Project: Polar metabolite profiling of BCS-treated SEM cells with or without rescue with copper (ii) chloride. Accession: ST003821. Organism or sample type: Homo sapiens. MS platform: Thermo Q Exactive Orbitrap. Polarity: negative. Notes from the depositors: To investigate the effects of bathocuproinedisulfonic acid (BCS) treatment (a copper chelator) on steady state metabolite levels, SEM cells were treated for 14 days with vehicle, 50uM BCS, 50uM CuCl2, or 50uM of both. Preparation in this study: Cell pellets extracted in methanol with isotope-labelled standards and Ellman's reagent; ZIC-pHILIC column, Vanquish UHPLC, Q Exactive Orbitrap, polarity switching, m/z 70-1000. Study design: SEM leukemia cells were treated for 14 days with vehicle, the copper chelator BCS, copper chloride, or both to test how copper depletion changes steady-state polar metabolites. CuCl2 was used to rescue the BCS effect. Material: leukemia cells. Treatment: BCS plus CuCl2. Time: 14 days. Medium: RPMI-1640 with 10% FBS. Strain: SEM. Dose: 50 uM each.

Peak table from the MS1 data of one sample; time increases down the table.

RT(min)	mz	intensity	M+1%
9.91	146.025	1.2e5	-
9.91	154.994	1.2e5	-
9.91	461.074	1.1e5	-
9.91	137.036	1.1e5	-
9.91	150.002	1.1e5	-
9.91	123.045	1.0e5	-
9.93	308.069	2.6e5	-
9.93	475.078	1.1e5	-
9.93	526.039	1.1e5	-
9.94	251.024	1.7e6	28
9.94	96.977	3.5e5	-
9.94	261.062	3.1e5	-
9.94	197.057	2.3e5	-
9.94	260.071	2.2e5	-
9.94	212.020	1.8e5	-
9.94	286.050	1.5e5	-
9.94	459.065	1.5e5	-
9.94	415.073	1.2e5	-
9.94	125.766	1.2e5	-
9.94	678.078	1.1e5	-
9.96	115.076	1.3e6	-
9.96	123.999	1.0e6	-
9.96	199.982	8.1e5	-
9.96	525.037	7.2e5	-
9.96	236.037	5.4e5	32
9.96	203.056	2.8e5	-
9.96	154.996	2.2e5	-
9.96	175.018	2.1e5	-
9.96	252.526	1.8e5	-
9.96	193.035	1.6e5	-
9.96	252.022	1.5e5	-
9.96	354.073	1.5e5	-
9.96	199.991	1.5e5	-
9.96	558.976	1.4e5	-
9.96	476.084	1.4e5	-
9.96	541.011	1.0e5	-
9.96	341.110	1.0e5	-
9.98	363.034	1.2e6	12
9.98	675.074	5.8e5	28
9.99	128.035	1.9e6	-
9.99	473.081	1.2e6	-
9.99	381.047	7.1e5	13
9.99	219.051	6.2e5	-
9.99	221.030	3.0e5	-
9.99	489.075	2.4e5	23
9.99	226.083	2.1e5	-
9.99	214.084	1.4e5	-
9.99	392.095	1.4e5	-
9.99	173.082	1.3e5	-
9.99	84.009	1.1e5	-
9.99	248.049	1.1e5	-
9.99	433.083	1.1e5	-
9.99	319.031	1.1e5	-
10.01	383.064	8.3e5	-
10.01	125.024	3.6e5	-
10.01	717.068	3.0e5	-
10.01	259.010	1.8e5	-
10.01	697.056	1.6e5	31
10.01	319.040	1.5e5	-
10.01	201.113	1.4e5	-
10.01	366.970	1.2e5	-
10.04	76.970	6.4e5	-
10.04	261.150	1.6e5	-
10.04	113.005	1.2e5	-
10.06	425.003	6.2e5	-
10.06	130.999	3.5e5	-
10.06	520.990	1.9e5	30
10.06	461.024	1.8e5	32
10.06	129.014	1.8e5	-
10.06	155.071	1.2e5	-
10.06	399.042	1.1e5	-
10.09	443.014	5.8e5	16
10.09	351.038	1.6e5	-
10.09	144.111	1.5e5	-
10.09	208.046	1.4e5	-
10.09	225.040	1.4e5	-
10.09	259.023	1.2e5	-
10.10	390.037	1.3e6	-
10.10	441.070	3.1e5	-
10.10	382.068	2.1e5	-
10.11	164.057	1.2e6	-
10.11	245.030	1.1e6	9
10.11	83.014	8.9e5	-
10.11	441.049	4.6e5	24
10.11	429.059	4.6e5	16
10.11	133.014	4.3e5	-
10.11	584.125	4.0e5	26
10.11	566.114	2.9e5	-
10.11	343.030	2.4e5	32
10.11	313.004	1.8e5	-
10.11	138.986	1.5e5	-
10.11	116.983	1.5e5	-
10.11	177.004	1.5e5	-
10.11	185.118	1.4e5	-
10.11	602.135	1.3e5	-
10.11	231.015	1.3e5	-
10.11	133.087	1.2e5	-
10.11	122.991	1.1e5	-
10.13	423.037	3.8e5	-
10.13	423.040	6.0e5	-
10.13	405.029	3.2e5	-
10.13	283.067	2.2e5	-
10.13	169.016	1.6e5	-
10.13	505.030	1.5e5	-
10.13	159.066	1.2e5	-
10.13	382.080	1.2e5	-
10.13	135.045	1.0e5	-
10.13	205.035	1.0e5	-
10.15	428.057	1.5e6	-
10.15	586.993	2.4e5	25
10.15	281.028	2.2e5	-
10.15	539.001	1.2e5	-
10.16	365.054	1.7e6	13
10.16	347.043	9.7e5	14
10.16	425.038	6.5e5	-
10.16	152.981	4.3e5	-
10.16	294.994	3.6e5	-
10.16	487.021	2.1e5	26
10.16	346.047	2.1e5	-
10.16	393.038	2.0e5	-
10.16	389.057	1.9e5	-
10.16	129.014	1.9e5	-
10.16	406.032	1.8e5	-
10.16	123.009	1.6e5	-
10.16	313.044	1.5e5	-
10.16	173.026	1.3e5	-
10.16	303.053	1.1e5	-
10.16	239.020	1.1e5	-
10.16	588.095	1.0e5	-
10.16	293.997	1.0e5	-
10.18	361.040	2.1e5	-
10.18	323.029	1.5e5	-
10.18	427.025	4.7e5	25
10.18	364.057	4.3e5	-
10.18	147.036	2.4e5	-
10.18	424.042	2.1e5	-
10.18	258.039	1.6e5	-
10.18	166.015	1.4e5	-
10.18	177.041	1.4e5	-
10.18	402.038	1.3e5	-
10.18	189.004	1.3e5	-
10.18	74.991	1.2e5	-
10.18	439.014	1.2e5	-
10.18	147.078	1.1e5	-
10.21	217.016	3.8e5	-
10.21	385.023	2.7e5	-
10.21	423.059	2.3e5	-
10.21	124.023	2.1e5	-
10.21	362.042	1.7e5	-
10.21	213.186	1.6e5	-
10.21	129.023	1.4e5	-
10.21	346.056	1.3e5	-
10.21	213.002	1.3e5	-
10.23	397.043	9.4e5	12
10.23	379.032	7.0e5	12
10.23	361.018	6.9e5	-
10.23	403.033	3.4e5	15
10.23	378.037	1.7e5	-
10.23	380.053	1.6e5	-
10.23	435.058	1.5e5	-
10.23	377.017	1.5e5	-
10.23	217.036	1.8e6	9
10.23	113.024	5.1e5	-
10.23	195.030	3.0e5	-
10.23	820.088	3.0e5	34
10.23	179.020	2.5e5	-
10.23	395.028	2.4e5	-
10.23	396.047	2.1e5	-
10.23	417.050	1.7e5	-
10.23	155.035	1.4e5	-
10.25	302.534	1.6e6	27
10.26	168.991	3.5e5	-
10.26	323.062	2.5e5	-
10.26	139.004	2.0e5	-
10.26	253.050	1.8e5	-
10.26	185.046	1.8e5	-
10.26	123.902	1.6e5	-
10.26	202.072	1.3e5	-
10.26	466.002	1.2e5	-
10.28	613.143	4.7e5	23
10.28	157.014	4.5e5	-
10.28	628.060	3.4e5	-
10.28	453.090	1.6e5	17
10.28	197.009	1.5e5	-
10.31	95.980	4.7e5	-
10.31	251.041	3.2e5	-
10.31	232.925	1.1e5	-
10.33	437.998	1.4e5	-
10.33	341.073	3.7e5	15
10.33	390.982	2.7e5	-
10.33	372.971	2.7e5	10
10.33	456.009	2.1e5	-
10.33	189.041	1.5e5	-
10.33	173.046	1.5e5	-
10.33	139.023	1.5e5	-
10.33	207.051	1.4e5	-
10.33	79.957	1.2e5	-
10.36	231.051	7.1e5	8
10.36	175.025	3.6e5	-
10.36	481.039	2.8e5	47
